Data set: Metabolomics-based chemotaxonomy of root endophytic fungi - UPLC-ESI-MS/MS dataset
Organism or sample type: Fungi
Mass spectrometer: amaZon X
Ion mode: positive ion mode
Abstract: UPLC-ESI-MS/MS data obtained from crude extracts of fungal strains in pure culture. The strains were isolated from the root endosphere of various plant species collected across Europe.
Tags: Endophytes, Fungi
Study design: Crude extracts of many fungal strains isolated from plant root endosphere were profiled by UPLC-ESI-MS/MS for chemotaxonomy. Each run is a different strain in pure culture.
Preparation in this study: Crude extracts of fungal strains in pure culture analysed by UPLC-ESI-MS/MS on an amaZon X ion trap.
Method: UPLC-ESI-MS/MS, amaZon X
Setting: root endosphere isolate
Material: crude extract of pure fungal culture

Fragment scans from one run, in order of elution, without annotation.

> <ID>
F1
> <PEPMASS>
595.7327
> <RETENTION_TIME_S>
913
213.027|38;255.119|249;256.051|24;271.129|154;313.163|1000;
314.137|99;315.190|24;576.460|22

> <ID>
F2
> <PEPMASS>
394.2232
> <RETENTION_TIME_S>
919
134.129|1000;135.098|101;171.041|62;173.092|398;174.095|72;
199.071|37;213.068|66;251.152|46;267.138|72;268.114|31;
282.230|76;322.242|274;323.231|305;324.146|35

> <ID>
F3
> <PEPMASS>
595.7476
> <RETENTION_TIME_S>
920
255.086|334;256.138|55;271.115|205;272.186|46;313.151|1000;
314.135|196;315.230|21;317.194|117;318.075|29;576.399|64;
577.278|51;578.339|55

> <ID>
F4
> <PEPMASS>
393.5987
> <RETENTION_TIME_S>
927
199.042|57;211.088|103;227.154|38;241.122|44;251.168|80;
253.123|52;265.195|72;267.145|194;268.137|1000;269.134|378;
270.128|68;309.196|47;335.263|126;375.216|64

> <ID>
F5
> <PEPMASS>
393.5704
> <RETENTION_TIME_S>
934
199.109|73;211.135|51;249.156|38;251.163|101;253.158|40;
267.179|201;268.139|1000;269.167|390;270.120|60;291.173|38;
309.164|63;323.214|48;335.236|160;375.302|41

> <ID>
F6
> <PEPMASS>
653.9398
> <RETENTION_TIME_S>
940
255.156|60;271.157|129;313.166|459;314.057|42;317.213|49;
329.125|210;330.133|39;357.241|27;371.213|1000;372.201|207;
373.268|40;375.284|46;636.478|27;644.336|22

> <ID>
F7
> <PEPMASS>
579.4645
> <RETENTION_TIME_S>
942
239.164|90;280.267|153;297.143|544;308.223|116;324.317|208;
326.208|141;461.394|158;519.400|1000;520.374|385;533.222|122;
560.554|141;561.536|199;562.535|619;563.457|131

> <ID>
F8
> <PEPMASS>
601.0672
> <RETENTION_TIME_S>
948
349.174|423;350.146|79;354.121|35;365.114|25;371.132|26;
394.233|35;459.298|71;460.297|39;545.250|26;545.523|27;
563.460|36;581.407|161;582.374|97;599.245|1000

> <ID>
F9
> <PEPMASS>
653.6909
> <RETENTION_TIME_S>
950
271.159|85;313.177|303;317.174|410;318.196|86;329.235|160;
371.193|1000;372.190|187;373.123|131;377.225|82;380.292|93;
623.355|101;634.422|123;635.369|133;636.347|221

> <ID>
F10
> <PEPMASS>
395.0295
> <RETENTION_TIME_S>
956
177.110|124;215.104|94;229.143|79;251.160|88;253.156|93;
268.144|169;269.142|1000;270.120|168;271.188|192;293.186|128;
311.225|220;325.229|99;337.234|97;377.300|293

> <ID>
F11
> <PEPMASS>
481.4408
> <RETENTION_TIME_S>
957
197.077|23;325.122|140;326.205|27;355.190|1000;356.169|200;
357.203|30;453.252|56

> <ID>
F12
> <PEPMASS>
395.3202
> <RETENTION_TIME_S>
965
251.169|387;253.151|171;267.197|147;268.148|378;269.139|1000;
270.132|176;271.175|187;293.167|345;307.191|254;311.186|889;
312.207|219;325.214|144;377.292|951;378.255|342

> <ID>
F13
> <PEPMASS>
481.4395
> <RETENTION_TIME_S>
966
217.171|256;220.814|144;239.074|257;283.042|289;325.198|238;
339.248|151;355.155|1000;356.219|473;435.042|200;441.084|164;
453.224|211;464.309|192;464.953|160;465.351|466

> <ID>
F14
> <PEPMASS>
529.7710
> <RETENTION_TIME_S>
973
282.202|134;298.350|88;349.227|178;380.388|173;394.383|105;
435.430|153;471.344|100;483.353|334;493.322|576;494.418|272;
510.345|276;511.345|661;512.423|1000;513.489|389

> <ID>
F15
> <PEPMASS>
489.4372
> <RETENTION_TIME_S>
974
137.077|269;165.104|253;173.117|225;215.179|170;239.181|210;
257.154|691;258.138|137;275.162|1000;293.157|352;305.167|118;
445.234|206;471.426|506;472.418|234;487.322|586

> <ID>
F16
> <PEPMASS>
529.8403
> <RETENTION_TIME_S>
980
291.197|223;317.178|81;333.116|86;335.741|118;349.154|235;
387.431|127;391.226|87;418.223|90;456.991|82;458.428|77;
483.128|136;511.374|1000;512.408|491;513.364|79

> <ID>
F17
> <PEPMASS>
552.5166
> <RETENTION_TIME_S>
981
186.013|208;213.029|130;214.052|206;217.067|115;229.025|875;
230.014|155;241.023|133;256.000|668;257.051|1000;258.064|194;
298.191|118;534.335|116;535.347|120;536.388|236

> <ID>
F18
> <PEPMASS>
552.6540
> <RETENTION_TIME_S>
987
186.022|235;213.039|169;229.041|999;241.041|182;247.089|316;
256.016|771;256.997|1000;258.045|208;298.269|415;491.402|201;
534.164|274;534.479|211;535.309|181;536.381|602

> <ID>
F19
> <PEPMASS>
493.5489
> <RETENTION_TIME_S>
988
149.142|23;167.125|24;177.112|29;243.189|311;244.195|52;
261.189|531;262.166|107;279.214|282;280.219|47;313.188|56;
381.261|55;474.669|47;475.352|1000;476.386|256

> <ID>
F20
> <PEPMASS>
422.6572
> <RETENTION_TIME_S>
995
134.086|430;135.131|38;148.076|115;162.077|21;296.240|131;
297.324|29;322.230|106;336.255|1000;337.231|394;338.292|64;
350.319|101;351.352|65;364.268|22

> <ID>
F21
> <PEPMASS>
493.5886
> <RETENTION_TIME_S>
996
243.169|329;244.119|45;261.194|557;262.156|124;277.146|112;
278.193|175;279.221|355;280.165|49;295.204|59;296.078|88;
381.238|114;474.920|116;475.347|1000;476.417|269

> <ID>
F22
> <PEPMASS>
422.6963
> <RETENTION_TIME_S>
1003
120.047|21;134.100|273;148.084|133;149.153|22;296.219|54;
322.253|69;323.292|21;336.254|1000;337.258|344;338.238|53;
350.240|83;351.281|52

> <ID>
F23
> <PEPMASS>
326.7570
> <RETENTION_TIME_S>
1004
131.147|22;186.239|1000;187.199|166;191.897|26;199.074|100;
230.196|24;231.088|157;246.082|31;295.052|35

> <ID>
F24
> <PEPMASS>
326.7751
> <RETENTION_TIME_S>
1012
125.054|21;131.057|70;184.177|43;186.218|1000;187.226|85;
190.960|23;199.030|122;215.027|35;230.076|69;231.059|84;
283.111|34;295.075|21

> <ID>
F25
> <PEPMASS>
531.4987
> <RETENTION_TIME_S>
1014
178.024|127;181.982|141;279.299|713;280.249|129;349.146|351;
361.115|129;369.960|127;487.181|281;498.273|492;499.315|255;
512.368|208;513.261|211;515.070|129;515.458|1000

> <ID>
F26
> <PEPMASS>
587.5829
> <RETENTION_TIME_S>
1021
215.008|41;335.153|759;336.117|60;474.257|620;475.333|276;
476.273|44;529.233|38;530.312|1000;531.331|488;532.241|38;
543.494|87;544.386|40;570.257|47;571.374|70

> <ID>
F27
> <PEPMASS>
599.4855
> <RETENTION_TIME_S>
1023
239.147|528;431.126|438;493.435|446;511.110|475;522.546|706;
535.741|518;538.280|561;555.322|594;565.365|916;570.506|1000;
571.397|529;580.367|889;580.549|508;583.210|450

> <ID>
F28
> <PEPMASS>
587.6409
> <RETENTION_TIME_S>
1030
209.032|398;283.258|504;335.105|350;337.300|278;474.081|253;
474.339|444;476.318|252;477.181|254;527.560|306;530.362|1000;
531.385|381;557.369|627;558.211|357;570.325|253

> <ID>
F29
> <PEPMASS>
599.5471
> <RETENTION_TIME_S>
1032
317.185|1000;318.127|165;428.313|24;467.235|25;511.835|26;
538.374|32;542.200|26;543.257|39;555.192|86;557.272|24;
565.407|43;570.400|46;581.227|52;582.652|62

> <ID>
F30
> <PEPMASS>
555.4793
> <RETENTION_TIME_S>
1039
177.079|216;257.105|146;301.209|234;310.147|142;312.181|155;
327.082|313;353.264|138;371.141|395;508.507|448;511.166|381;
511.331|139;536.457|1000;538.464|681;539.385|202

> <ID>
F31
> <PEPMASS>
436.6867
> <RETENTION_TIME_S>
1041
134.096|196;148.112|121;162.130|102;239.122|92;267.087|45;
296.145|59;322.283|44;336.228|613;337.230|426;350.282|1000;
351.303|356;364.278|137;391.240|74;421.273|46

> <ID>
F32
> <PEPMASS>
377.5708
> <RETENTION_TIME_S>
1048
183.134|109;185.101|88;213.150|113;227.127|100;237.137|97;
251.146|377;252.191|104;253.149|252;269.227|141;283.191|241;
293.177|1000;294.172|248;297.207|168;307.180|289

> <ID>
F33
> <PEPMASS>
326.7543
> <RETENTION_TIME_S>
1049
186.222|1000;187.203|117;191.015|23;199.023|47;229.030|47;
230.070|28;231.035|112;295.190|41;298.987|60;313.033|31

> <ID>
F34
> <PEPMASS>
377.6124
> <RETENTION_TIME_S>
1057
183.028|88;195.113|94;211.070|116;225.120|107;251.172|353;
252.086|127;253.189|244;283.181|104;293.185|1000;294.159|223;
297.246|167;307.090|120;321.164|124;335.290|92

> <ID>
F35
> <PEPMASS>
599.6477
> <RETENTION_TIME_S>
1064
435.336|290;513.141|267;522.468|219;527.541|255;543.408|238;
555.210|616;556.204|309;562.403|293;564.522|218;576.614|297;
580.452|443;581.276|247;582.429|1000;583.571|309

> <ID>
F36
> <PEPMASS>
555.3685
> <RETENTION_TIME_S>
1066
283.174|144;299.108|166;327.220|165;355.085|99;371.227|107;
372.126|105;416.241|125;423.228|94;467.260|130;508.418|175;
511.129|143;536.416|1000;537.418|382;538.246|184

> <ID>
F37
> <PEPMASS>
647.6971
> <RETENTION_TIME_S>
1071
235.006|143;291.077|196;329.147|146;347.192|134;367.180|48;
385.242|404;386.176|87;403.251|55;441.271|1000;442.273|267;
535.236|85;591.322|505;592.308|142;593.486|62

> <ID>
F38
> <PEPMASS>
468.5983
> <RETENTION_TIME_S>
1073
299.195|316;326.116|324;328.140|266;335.089|327;336.131|261;
337.109|1000;338.061|308;339.130|922;398.267|363;426.270|504;
426.754|372;432.695|291;434.318|373;446.725|268

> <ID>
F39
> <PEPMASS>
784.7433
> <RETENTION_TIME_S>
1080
367.053|280;369.119|257;429.022|259;501.522|317;504.261|298;
592.898|348;660.774|452;736.230|296;738.435|267;755.315|354;
765.244|314;766.226|321;773.706|288;782.572|1000

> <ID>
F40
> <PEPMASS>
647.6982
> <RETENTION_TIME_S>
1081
235.010|89;273.101|44;291.087|116;329.146|93;347.134|177;
385.191|334;386.169|46;441.262|1000;442.257|275;535.258|52;
591.379|497;592.347|232;628.494|44;639.058|44

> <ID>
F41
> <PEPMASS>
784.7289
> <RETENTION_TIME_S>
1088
494.495|498;503.273|677;639.491|447;659.522|553;670.515|592;
685.147|523;720.308|550;741.047|582;760.834|515;764.425|596;
765.465|552;766.256|583;767.456|1000;768.839|454

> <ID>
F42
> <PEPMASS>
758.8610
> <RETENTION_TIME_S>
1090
474.276|405;602.603|389;665.358|458;711.317|1000;722.544|768;
738.614|597;739.390|971;740.624|933;741.383|514;742.463|758;
743.592|510;753.540|390;756.394|506;756.751|978

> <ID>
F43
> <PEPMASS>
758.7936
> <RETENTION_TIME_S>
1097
468.178|555;503.254|613;562.397|639;587.272|652;637.460|553;
658.953|589;668.162|646;715.995|1000;721.639|880;737.833|789;
738.065|927;739.536|551;740.374|646;741.549|642

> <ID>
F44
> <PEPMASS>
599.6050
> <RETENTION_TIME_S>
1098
334.157|216;433.214|219;500.111|237;520.261|291;536.057|426;
562.401|237;579.993|315;580.516|920;581.496|657;582.416|1000;
582.675|223;583.386|373;585.758|374;592.491|229

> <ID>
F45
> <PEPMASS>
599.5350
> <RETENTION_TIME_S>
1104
311.084|430;356.680|403;511.195|375;537.062|444;555.328|1000;
556.234|949;557.304|364;562.117|482;564.393|352;580.507|700;
581.681|558;582.502|584;585.459|408;588.742|709

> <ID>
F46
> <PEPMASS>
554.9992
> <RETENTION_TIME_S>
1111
361.897|524;362.880|609;422.304|536;455.159|950;456.235|957;
466.088|474;494.144|501;494.522|618;496.200|620;496.979|1000;
522.275|694;526.680|524;536.546|562;552.617|515

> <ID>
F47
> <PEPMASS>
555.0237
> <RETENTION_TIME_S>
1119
343.897|319;345.178|333;361.802|391;362.921|520;409.024|320;
455.262|1000;473.147|320;492.596|345;495.170|370;497.726|382;
510.094|476;510.848|333;536.245|522;552.735|451

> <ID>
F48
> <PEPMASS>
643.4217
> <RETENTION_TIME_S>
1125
500.366|605;542.492|638;552.845|478;584.288|814;591.082|478;
595.652|549;597.900|841;598.647|468;599.191|805;600.221|819;
604.523|1000;621.897|596;623.617|598;626.071|520

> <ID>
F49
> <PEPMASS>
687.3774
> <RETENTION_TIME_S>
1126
361.832|809;465.211|537;496.838|574;539.148|506;555.303|390;
586.702|358;595.870|712;597.430|410;639.902|441;640.336|395;
643.289|1000;653.491|430;668.374|722;678.509|526

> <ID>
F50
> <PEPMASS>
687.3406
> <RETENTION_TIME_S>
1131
318.022|297;361.840|262;449.178|257;593.955|433;594.783|272;
595.958|1000;609.984|322;612.902|294;613.502|611;619.020|295;
627.030|259;643.249|281;648.241|334;668.325|868

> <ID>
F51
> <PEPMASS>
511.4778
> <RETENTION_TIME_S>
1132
358.959|476;411.242|681;435.139|577;436.201|850;437.291|700;
450.060|477;453.088|1000;473.934|505;479.242|508;490.119|495;
490.363|479;492.066|489;493.188|473;495.257|909

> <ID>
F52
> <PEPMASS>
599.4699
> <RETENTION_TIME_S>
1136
467.650|571;500.370|622;534.147|523;539.989|785;549.119|687;
552.037|549;555.296|791;556.349|695;568.713|736;576.586|592;
577.675|1000;580.551|840;581.847|638;583.120|665

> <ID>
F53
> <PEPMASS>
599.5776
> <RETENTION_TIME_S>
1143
201.172|47;449.178|896;543.771|132;553.079|32;554.537|245;
555.036|413;584.891|39;588.678|1000

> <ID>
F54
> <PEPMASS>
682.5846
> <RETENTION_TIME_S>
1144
210.087|263;228.116|305;252.960|121;299.147|170;571.151|566;
578.096|160;593.490|139;643.367|266;657.772|508;659.491|215;
665.399|245;666.331|1000;668.334|218;671.147|170

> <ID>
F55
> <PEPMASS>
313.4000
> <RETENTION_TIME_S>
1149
112.102|167;123.022|111;127.075|150;136.960|107;188.054|113;
201.178|310;201.960|139;219.177|148;222.231|185;232.147|164;
238.928|166;257.136|1000;269.240|150;295.106|288

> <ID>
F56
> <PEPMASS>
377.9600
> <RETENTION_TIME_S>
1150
156.114|238;157.143|242;159.142|237;171.119|304;199.060|213;
211.154|271;251.100|1000;253.172|462;265.202|192;280.201|230;
292.116|275;293.199|192;295.154|581;309.300|212

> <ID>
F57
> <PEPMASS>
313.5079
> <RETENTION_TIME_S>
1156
101.045|330;109.143|1000;121.141|111;124.960|348;188.147|176;
257.081|536;257.277|134;268.084|109;269.959|342;274.803|100;
275.212|440;294.991|316;296.344|218;297.240|101

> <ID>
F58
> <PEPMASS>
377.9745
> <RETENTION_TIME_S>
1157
149.164|370;157.067|439;171.028|424;193.210|284;197.078|300;
201.115|284;225.103|436;253.077|671;269.147|311;275.165|299;
295.204|1000;309.243|515;333.241|398;358.137|358
